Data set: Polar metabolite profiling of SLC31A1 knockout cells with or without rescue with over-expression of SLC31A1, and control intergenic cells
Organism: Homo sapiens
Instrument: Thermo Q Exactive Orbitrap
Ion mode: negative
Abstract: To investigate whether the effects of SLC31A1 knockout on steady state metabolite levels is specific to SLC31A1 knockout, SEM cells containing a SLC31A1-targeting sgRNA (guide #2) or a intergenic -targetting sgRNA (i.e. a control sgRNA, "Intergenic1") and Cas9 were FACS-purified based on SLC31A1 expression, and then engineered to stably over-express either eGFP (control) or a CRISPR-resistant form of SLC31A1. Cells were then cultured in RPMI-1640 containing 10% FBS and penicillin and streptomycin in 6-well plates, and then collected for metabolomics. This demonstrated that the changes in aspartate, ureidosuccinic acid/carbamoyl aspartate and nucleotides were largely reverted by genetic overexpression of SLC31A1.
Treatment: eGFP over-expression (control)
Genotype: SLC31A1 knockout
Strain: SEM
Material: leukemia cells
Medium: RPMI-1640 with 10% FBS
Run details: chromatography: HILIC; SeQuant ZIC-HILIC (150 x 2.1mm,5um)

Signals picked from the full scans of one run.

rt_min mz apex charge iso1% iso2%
2.97 179.056 4.1e5 - - -
2.97 170.991 4.1e5 - - -
2.97 130.017 3.3e5 - - -
2.97 81.046 3.2e5 - - -
3.00 149.000 8.1e5 - - -
3.00 194.006 5.2e5 - - -
3.02 490.882 3.0e6 - - -
3.03 350.046 6.7e5 1 18 -
3.03 470.949 3.7e5 - - -
3.05 469.957 8.5e5 - - -
3.05 397.947 8.1e5 - - -
3.05 742.953 5.5e5 1 37 41
3.05 348.978 4.3e5 2 43 -
3.05 371.017 3.2e5 - - -
3.05 228.013 3.0e5 - - -
3.08 190.054 1.8e6 - - -
3.08 407.002 1.2e6 - - -
3.08 123.010 1.1e6 - - -
3.08 222.993 5.5e5 - - -
3.08 222.973 5.1e5 - - -
3.08 105.936 3.2e5 - - -
3.11 121.041 9.0e5 - - -
3.11 442.933 3.9e5 1 8 41
3.11 111.020 3.2e5 - - -
3.13 311.915 4.1e5 - - -
3.13 178.051 1.2e6 - - -
3.13 149.994 9.5e5 - - -
3.13 137.036 9.0e5 - - -
3.13 492.877 7.7e5 1 23 -
3.13 415.007 5.5e5 1 22 -
3.13 366.970 5.4e5 - - -
3.13 194.006 5.0e5 - - -
3.13 114.936 3.3e5 - - -
3.13 408.005 3.2e5 - - -
3.13 236.105 3.1e5 - - -
3.16 353.049 3.5e6 1 20 3
3.16 224.986 9.3e5 - - -
3.16 145.052 7.7e5 - - -
3.16 139.023 6.6e5 - - -
3.16 132.057 5.6e5 - - -
3.16 383.057 5.3e5 - - -
3.16 157.052 5.0e5 - - -
3.16 134.036 4.9e5 - - -
3.16 131.036 4.8e5 - - -
3.16 121.999 4.5e5 - - -
3.16 148.052 4.5e5 - - -
3.16 122.036 4.3e5 - - -
3.16 133.052 4.1e5 - - -
3.16 151.051 3.8e5 - - -
3.16 399.052 3.7e5 - - -
3.16 169.098 3.6e5 - - -
3.16 195.041 3.3e5 - - -
3.16 136.052 3.2e5 - - -
3.16 403.047 3.2e5 - - -
3.16 422.068 3.1e5 - - -
3.16 118.041 3.0e5 - - -
3.19 95.025 6.2e5 - - -
3.19 139.051 3.9e5 - - -
3.19 179.056 3.6e5 - - -
3.19 199.983 3.4e5 - - -
3.21 222.971 8.6e5 - - -
3.21 132.929 3.2e5 - - -
3.24 96.978 7.7e5 - - -
3.24 130.931 6.2e5 - - -
3.24 194.005 4.6e5 - - -
3.26 462.900 9.7e5 - - -
3.27 80.965 2.5e6 - - -
3.27 178.983 1.3e6 - - -
3.27 128.035 1.0e6 - - -
3.27 458.876 5.1e5 - - -
3.27 750.545 3.0e5 - - -
3.29 480.892 5.9e5 - - -
3.29 138.968 4.4e5 - - -
3.29 84.009 4.4e5 - - -
3.29 788.546 3.8e5 - - -
3.32 124.994 3.2e6 - - -
3.32 179.000 1.1e6 - - -
3.32 114.020 3.9e5 - - -
3.32 177.997 3.8e5 - - -
3.32 198.954 3.2e5 - - -
3.34 458.937 4.1e5 - - -
3.35 458.943 6.8e5 - - -
3.35 95.014 5.3e5 - - -
3.35 193.017 4.9e5 - - -
3.35 176.039 4.0e5 - - -
3.35 78.011 3.0e5 - - -
3.37 414.920 1.2e6 1 16 -
3.37 149.000 7.6e5 - - -
3.37 216.992 6.1e5 - - -
3.37 111.056 5.6e5 - - -
3.37 522.854 5.2e5 - - -
3.37 370.930 4.7e5 - - -
3.37 232.925 4.7e5 - - -
3.37 325.185 3.9e5 - - -
3.37 199.983 3.7e5 - - -
3.37 108.995 3.1e5 - - -
3.40 154.015 6.4e5 - - -
3.40 186.965 5.0e5 - - -
3.40 121.999 4.8e5 - - -
3.43 99.009 1.4e6 - - -
3.43 148.988 7.6e5 - - -
3.43 192.998 6.9e5 - - -
3.43 117.019 6.6e5 - - -
3.43 80.012 4.8e5 - - -
3.43 742.539 3.7e5 - - -
3.43 109.987 3.4e5 - - -
3.45 392.986 1.1e6 - - -
3.45 168.999 2.7e6 - - -
3.45 178.984 1.3e6 - - -
3.45 96.977 1.1e6 - - -
3.45 194.005 7.6e5 - - -
3.45 127.004 5.5e5 - - -
3.45 450.916 3.7e5 - - -
3.45 426.993 3.5e5 - - -
3.45 427.010 3.1e5 - - -
3.48 365.975 3.2e6 - - -
3.48 260.923 2.0e6 - - -
3.48 204.981 1.4e6 - - -
3.48 166.999 1.1e6 - - -
3.48 886.854 9.9e5 - - -
3.48 133.995 8.7e5 - - -
3.48 526.863 7.9e5 - - -
3.48 153.988 7.8e5 - - -
3.48 89.025 5.5e5 - - -
3.48 426.697 4.8e5 - - -
3.48 108.975 4.6e5 - - -
3.48 196.007 4.2e5 - - -
3.48 262.975 3.1e5 - - -
3.48 105.976 3.1e5 - - -
3.51 151.005 1.8e6 - - -
3.51 184.970 8.3e5 - - -
3.51 174.997 7.0e5 - - -
3.51 167.958 5.3e5 - - -
3.51 98.025 3.8e5 - - -
3.51 584.908 3.1e5 - - -
3.51 416.916 3.0e5 - - -
3.53 183.066 2.1e6 - - -
3.53 488.912 3.0e5 - - -
3.55 552.937 1.9e6 1 41 -
3.55 319.969 1.5e6 - - -
3.56 448.919 1.9e6 1 28 24
3.56 123.986 1.8e6 - - -
3.56 426.890 9.4e5 - - -
3.56 109.983 8.2e5 - - -
3.56 141.955 6.7e5 - - -
3.56 161.036 6.0e5 - - -
3.56 123.056 5.4e5 - - -
3.56 427.002 5.0e5 - - -
3.56 427.910 4.2e5 - - -
3.56 400.949 3.1e5 - - -
3.59 426.914 3.6e6 - - -
3.59 854.883 3.3e6 1 39 -
3.59 142.963 2.9e6 - - -
3.59 151.963 2.6e6 - - -
3.59 216.933 1.4e6 - - -
3.59 379.007 1.4e6 - - -
3.59 184.952 1.3e6 - - -
3.59 168.966 1.2e6 - - -
3.59 152.982 1.0e6 - - -
3.59 122.025 7.9e5 - - -
3.59 186.965 6.9e5 - - -
3.59 366.989 6.1e5 - - -
3.59 96.999 5.5e5 - - -
3.59 554.932 4.7e5 - - -
3.59 151.001 4.0e5 - - -
3.59 274.954 3.1e5 - - -
3.61 426.961 3.4e6 - - -
3.61 125.036 1.1e6 - - -
3.61 179.992 1.0e6 - - -
3.61 341.957 7.9e5 - - -
3.61 381.970 5.4e5 - - -
3.61 136.990 4.6e5 - - -
3.64 185.960 2.8e6 - - -
3.64 106.736 1.2e6 - - -
3.64 169.008 7.2e5 - - -
3.64 426.703 6.9e5 - - -
3.64 126.990 5.0e5 - - -
3.64 274.985 4.5e5 - - -
3.64 375.939 4.5e5 - - -
3.64 367.972 4.4e5 - - -
3.66 340.953 3.7e6 - - -
3.66 229.954 2.3e6 - - -
3.66 184.970 1.4e6 - - -
3.66 155.976 7.0e5 - - -
3.66 404.930 5.9e5 - - -
3.66 229.980 5.2e5 - - -
3.66 385.947 3.6e5 - - -
3.69 139.963 1.6e6 - - -
3.69 114.968 1.5e6 - - -
3.69 87.045 1.4e6 - - -
3.69 108.995 1.4e6 - - -
3.69 109.987 9.0e5 - - -
3.69 394.749 6.6e5 - - -
3.72 123.009 3.4e6 - - -
3.72 128.964 2.6e6 - - -
3.72 261.959 2.5e6 - - -
3.72 844.891 1.8e6 - - -
3.72 335.017 1.3e6 - - -
3.72 92.014 1.2e6 - - -
3.72 275.013 1.0e6 - - -
